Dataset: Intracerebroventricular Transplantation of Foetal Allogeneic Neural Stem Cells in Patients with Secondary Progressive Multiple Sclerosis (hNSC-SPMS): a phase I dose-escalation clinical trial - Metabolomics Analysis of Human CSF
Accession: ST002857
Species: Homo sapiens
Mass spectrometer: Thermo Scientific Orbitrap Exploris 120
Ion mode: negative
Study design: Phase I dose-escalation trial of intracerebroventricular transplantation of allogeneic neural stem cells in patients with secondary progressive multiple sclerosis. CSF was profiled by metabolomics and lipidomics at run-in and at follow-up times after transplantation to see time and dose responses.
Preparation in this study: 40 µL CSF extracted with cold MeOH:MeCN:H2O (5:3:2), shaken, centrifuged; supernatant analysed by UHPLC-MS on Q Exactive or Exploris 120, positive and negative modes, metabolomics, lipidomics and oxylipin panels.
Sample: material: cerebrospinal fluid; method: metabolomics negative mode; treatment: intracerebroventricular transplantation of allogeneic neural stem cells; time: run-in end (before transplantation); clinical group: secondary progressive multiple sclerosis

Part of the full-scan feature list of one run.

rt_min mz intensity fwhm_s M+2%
0.03 91.022 9.5e4 10 -
0.14 172.994 1.4e5 4 -
0.18 114.934 1.0e5 15 -
0.18 68.014 1.4e5 5 -
0.18 93.021 7.6e4 12 -
0.19 172.994 1.4e5 16 -
0.20 98.025 1.8e5 34 -
0.20 116.972 1.0e5 8 -
0.20 91.022 9.9e4 2 -
0.22 87.009 1.1e5 10 -
0.25 68.014 1.2e5 2 -
0.25 162.893 8.8e4 22 -
0.28 94.981 1.0e5 2 -
0.32 94.981 1.1e5 20 -
0.33 91.022 8.5e4 6 -
0.34 124.040 6.9e4 9 -
0.36 87.009 1.1e5 8 -
0.40 91.022 8.5e4 6 -
0.42 126.905 1.1e5 16 -
0.43 114.934 9.0e4 4 -
0.47 172.994 1.0e5 7 -
0.49 116.972 1.1e5 6 -
0.50 91.022 8.5e4 4 -
0.55 325.065 2.6e5 2 -
0.55 87.009 1.3e5 6 -
0.55 216.854 2.1e5 1 -
0.56 403.009 3.0e5 2 -
0.56 260.078 2.6e5 5 -
0.56 302.052 9.7e4 3 -
0.56 432.126 8.8e4 3 -
0.56 285.073 1.1e6 5 -
0.56 68.014 1.5e5 8 -
0.56 294.993 1.3e5 2 -
0.56 290.945 9.0e5 2 -
0.56 126.965 4.9e5 9 -
0.56 196.885 4.5e5 1 -
0.56 242.067 1.2e5 5 -
0.56 118.942 1.1e5 2 -
0.56 376.095 7.2e4 2 -
0.57 184.955 1.4e6 2 3
0.57 213.002 2.7e5 3 -
0.57 185.955 1.6e5 2 -
0.57 215.559 1.4e5 4 -
0.57 254.949 1.1e5 3 -
0.57 236.971 9.2e4 17 -
0.57 178.951 9.0e4 3 -
0.57 240.934 8.3e4 2 -
0.57 66.010 8.1e4 28 -
0.57 272.934 7.3e4 2 -
0.57 307.958 6.9e5 3 22
0.57 401.051 6.2e5 3 -
0.57 435.045 4.5e5 4 -
0.57 328.943 3.1e5 2 -
0.57 274.972 2.3e5 3 -
0.57 366.889 2.3e5 3 -
0.57 314.927 1.9e5 2 -
0.57 551.030 1.3e5 2 -
0.57 140.965 1.3e5 2 -
0.57 460.948 1.2e5 3 -
0.57 115.051 1.1e5 5 -
0.57 330.938 1.1e5 2 -
0.57 91.022 1.0e5 3 -
0.57 291.945 9.8e4 2 -
0.57 257.930 9.7e4 2 -
0.57 405.029 9.3e4 3 -
0.57 390.913 7.7e4 2 -
0.57 174.955 6.8e4 2 -
0.57 182.960 6.7e4 2 -
0.58 196.885 4.4e5 1 -
0.58 80.917 4.0e5 2 -
0.58 124.040 9.8e4 8 -
0.58 345.904 9.5e4 2 -
0.58 348.900 9.2e4 2 -
0.58 247.937 5.0e5 2 -
0.58 273.010 2.5e5 3 16
0.58 536.934 1.9e5 2 -
0.58 250.932 1.8e5 3 -
0.58 158.960 1.4e5 2 -
0.58 115.040 1.1e5 10 -
0.58 88.954 9.9e4 2 -
0.58 247.441 9.4e4 2 -
0.58 312.953 8.7e4 2 -
0.58 168.911 7.5e4 2 -
0.58 402.822 6.7e4 2 -
0.59 344.907 1.5e6 2 43
0.59 292.945 1.4e6 2 43
0.59 288.987 1.1e6 3 5
0.59 438.966 6.8e5 2 43
0.59 254.982 3.4e5 5 -
0.59 310.953 3.3e5 2 -
0.59 203.082 2.9e5 1 -
0.59 494.886 2.8e5 2 65
0.59 203.947 2.2e5 3 -
0.59 240.896 2.2e5 2 -
0.59 234.976 2.2e5 23 -
0.59 293.943 2.1e5 3 -
0.59 116.949 1.9e5 2 -
0.59 326.934 1.8e5 3 -
0.59 279.937 1.2e5 2 -
0.59 168.999 1.1e5 3 -
0.59 206.943 1.1e5 3 -
0.59 242.891 1.0e5 2 -
0.59 118.945 1.0e5 2 -
0.59 296.938 9.4e4 2 -
0.59 554.907 8.9e4 1 -
0.59 130.965 7.7e4 2 -
0.59 248.439 7.1e4 3 -
0.59 162.934 6.7e4 2 -
0.59 442.874 3.6e5 2 -
0.59 310.969 2.9e5 3 -
0.59 444.870 1.8e5 2 -
0.59 160.939 1.5e5 2 -
0.59 368.884 1.3e5 2 -
0.59 592.854 1.2e5 2 -
0.59 538.929 1.2e5 1 -
0.59 304.941 1.2e5 4 -
0.59 464.856 9.1e4 3 -
0.59 482.161 6.7e4 3 -
0.60 406.992 2.0e5 3 -
0.60 304.898 1.7e5 2 -
0.60 348.814 1.3e5 2 -
0.60 425.003 1.3e5 3 -
0.60 121.030 1.1e5 2 -
0.60 420.994 9.8e4 3 -
0.60 530.863 7.5e4 1 -
0.60 424.902 7.1e4 2 -
0.60 136.892 1.0e6 3 -
0.60 135.895 4.0e5 3 -
0.60 112.012 3.3e5 2 -
0.60 248.979 2.0e5 4 -
0.60 196.923 1.6e5 4 -
0.60 97.960 1.2e5 4 -
0.60 137.892 1.2e5 4 -
0.60 192.958 1.0e5 1 -
0.60 250.975 7.0e4 1 -
0.60 160.038 6.8e4 12 -
0.61 178.905 7.3e5 4 -
0.61 188.856 7.0e5 2 -
0.61 216.909 4.6e5 4 -
0.61 264.943 3.5e5 2 -
0.61 180.900 2.5e5 4 -
0.61 217.016 1.7e5 3 -
0.61 266.940 1.4e5 3 -
0.61 192.849 1.4e5 2 -
0.61 140.967 1.0e5 3 -
0.61 302.099 9.5e4 3 -
0.61 264.952 8.4e4 4 -
0.61 161.046 1.1e6 4 -
0.61 98.956 6.4e5 4 -
0.61 174.041 5.7e5 3 -
0.61 154.919 5.1e5 2 -
0.61 237.007 4.8e5 5 -
0.61 133.014 4.2e5 2 -
0.61 283.914 4.2e5 3 -
0.61 264.906 3.4e5 4 -
0.61 145.014 2.8e5 3 -
0.61 189.004 2.0e5 3 -
0.61 132.900 1.8e5 4 -
0.61 170.884 1.7e5 3 -
0.61 182.898 1.7e5 4 -
0.61 330.842 1.3e5 2 -
0.61 261.073 1.1e5 3 -
0.61 78.959 1.1e5 4 -
0.61 272.992 9.7e4 2 -
0.61 209.013 7.5e4 1 -
0.61 122.025 7.3e4 2 -
0.61 202.072 7.1e5 3 -
0.61 206.860 2.9e5 3 -
0.61 180.902 2.1e5 3 -
0.61 266.901 1.7e5 3 -
0.61 599.194 1.5e5 2 -
0.61 131.035 1.5e5 4 -
0.61 292.712 1.5e5 3 -
0.61 98.964 1.3e5 4 -
0.61 294.709 1.3e5 3 -
0.61 210.983 1.2e5 1 -
0.61 351.877 1.1e5 2 -
0.61 448.762 1.0e5 1 -
0.61 268.851 9.7e4 2 -
0.61 192.880 7.7e4 1 -
0.62 209.030 3.5e5 3 -
0.62 248.023 2.4e5 3 -
0.62 146.046 2.3e5 3 -
0.62 188.056 2.2e5 2 -
0.62 208.857 2.1e5 3 -
0.62 210.029 2.0e5 3 -
0.62 154.999 1.8e5 3 -
0.62 128.035 1.6e5 2 -
0.62 259.022 1.5e5 4 -
0.62 229.012 1.3e5 1 -
0.62 355.088 1.2e5 2 -
0.62 154.906 1.0e5 2 -
0.62 158.939 9.2e4 1 -
0.62 286.909 6.5e5 4 -
0.62 333.059 3.3e5 3 -
0.62 197.808 3.2e5 2 -
0.62 132.937 2.8e5 3 -
0.62 130.999 2.7e5 3 -
0.62 88.988 2.4e5 3 -
0.62 242.991 2.3e5 2 -
